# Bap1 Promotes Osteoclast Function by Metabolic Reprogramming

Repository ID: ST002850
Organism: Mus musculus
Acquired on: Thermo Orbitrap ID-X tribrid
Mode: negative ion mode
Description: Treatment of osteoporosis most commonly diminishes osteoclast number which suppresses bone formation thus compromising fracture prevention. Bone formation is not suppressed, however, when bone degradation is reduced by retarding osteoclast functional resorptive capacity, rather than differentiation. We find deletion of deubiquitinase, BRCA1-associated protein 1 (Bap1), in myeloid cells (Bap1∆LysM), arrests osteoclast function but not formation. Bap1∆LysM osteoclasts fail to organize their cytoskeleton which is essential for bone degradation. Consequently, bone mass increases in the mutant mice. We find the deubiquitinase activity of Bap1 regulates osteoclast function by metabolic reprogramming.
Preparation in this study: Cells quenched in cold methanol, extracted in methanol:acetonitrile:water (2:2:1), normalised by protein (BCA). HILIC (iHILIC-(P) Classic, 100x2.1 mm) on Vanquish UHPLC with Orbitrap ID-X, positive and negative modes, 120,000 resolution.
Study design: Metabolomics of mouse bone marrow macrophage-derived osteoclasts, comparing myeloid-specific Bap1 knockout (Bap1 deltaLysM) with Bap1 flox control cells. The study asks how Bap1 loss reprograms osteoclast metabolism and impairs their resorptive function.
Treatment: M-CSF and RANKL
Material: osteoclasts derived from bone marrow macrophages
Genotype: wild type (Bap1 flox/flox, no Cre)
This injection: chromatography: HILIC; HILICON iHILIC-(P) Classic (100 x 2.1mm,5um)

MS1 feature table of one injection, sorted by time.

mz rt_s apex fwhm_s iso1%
406.028 226 2.4e3 16 -
144.045 226 2.3e3 34 -
166.062 226 2.0e3 14 -
228.205 226 2.0e3 19 -
150.889 226 1.8e3 43 -
202.079 226 1.6e3 12 -
303.046 228 3.3e4 10 -
387.169 228 2.2e4 9 52
173.496 228 1.7e4 33 -
329.152 228 1.1e4 26 -
134.074 228 6.2e3 14 -
178.064 228 4.7e3 14 -
131.084 228 3.9e3 9 -
243.124 228 3.7e3 83 -
156.001 228 3.7e3 28 -
134.061 228 3.1e3 30 -
75.763 228 2.8e3 14 -
74.991 228 2.2e3 19 -
435.249 228 2.1e3 16 -
83.025 230 3.5e4 19 -
168.061 230 2.5e4 24 -
497.238 230 1.3e4 17 -
406.176 230 1.2e4 7 52
156.041 230 8.9e3 57 -
164.035 230 3.9e3 31 -
177.077 230 2.8e3 23 -
110.976 230 2.6e3 26 -
245.103 230 2.5e3 75 -
238.128 230 2.4e3 46 -
158.036 230 2.0e3 18 -
124.007 231 2.1e4 46 -
609.770 231 1.9e4 9 71
524.247 231 1.0e4 14 -
274.062 231 1.0e4 14 -
225.099 231 1.0e4 23 -
199.038 231 7.6e3 10 -
276.059 231 7.3e3 14 -
407.024 231 6.9e3 21 -
595.141 231 6.1e3 16 -
344.182 231 4.2e3 9 -
311.912 231 4.2e3 26 -
293.070 231 4.1e3 21 -
788.430 231 3.9e3 10 -
201.035 231 3.6e3 9 -
238.085 231 3.4e3 16 -
290.775 231 3.3e3 37 -
178.054 231 3.1e3 26 -
405.154 231 2.3e3 9 -
426.692 233 2.6e4 9 56
215.033 233 1.0e4 23 -
524.249 233 9.5e3 12 -
371.266 233 5.6e3 14 -
409.020 233 4.2e3 17 -
460.176 233 3.5e3 16 -
806.419 233 3.5e3 7 -
172.063 233 3.3e3 73 -
154.018 233 2.5e3 17 -
115.030 233 2.2e3 23 -
330.156 233 2.2e3 10 -
94.925 235 3.2e4 21 -
297.045 235 5.1e3 9 -
345.141 235 5.0e3 16 -
251.945 235 4.6e3 28 -
258.110 235 4.3e3 14 -
167.067 235 4.1e3 21 -
257.925 235 3.8e3 10 -
253.942 235 3.0e3 12 -
278.929 235 2.9e3 14 -
229.049 237 3.4e4 16 8
196.065 237 2.3e4 38 -
252.942 237 1.7e4 21 -
369.178 237 7.9e3 17 -
174.964 237 7.9e3 26 -
197.958 237 7.8e3 21 -
493.752 237 6.5e3 7 47
536.754 237 5.9e3 7 -
407.243 237 5.3e3 17 -
267.098 237 4.2e3 14 -
300.187 237 3.9e3 9 -
199.954 237 3.9e3 30 -
205.075 237 3.9e3 42 -
234.931 237 3.3e3 12 -
302.184 237 3.0e3 9 -
169.063 237 2.4e3 10 -
99.970 237 2.2e3 10 -
649.303 238 1.9e4 7 34
72.943 238 1.4e4 12 -
248.054 238 1.3e4 67 -
134.866 238 8.8e3 71 -
566.211 238 7.1e3 7 -
132.946 238 4.9e3 16 -
217.030 238 3.9e3 21 -
422.194 238 3.1e3 7 -
293.207 238 3.0e3 23 -
86.025 238 1.8e3 9 -
350.109 240 2.5e4 10 23
343.069 240 2.4e4 9 -
278.091 240 2.0e4 12 13
142.973 240 1.4e4 16 -
356.182 240 1.2e4 12 -
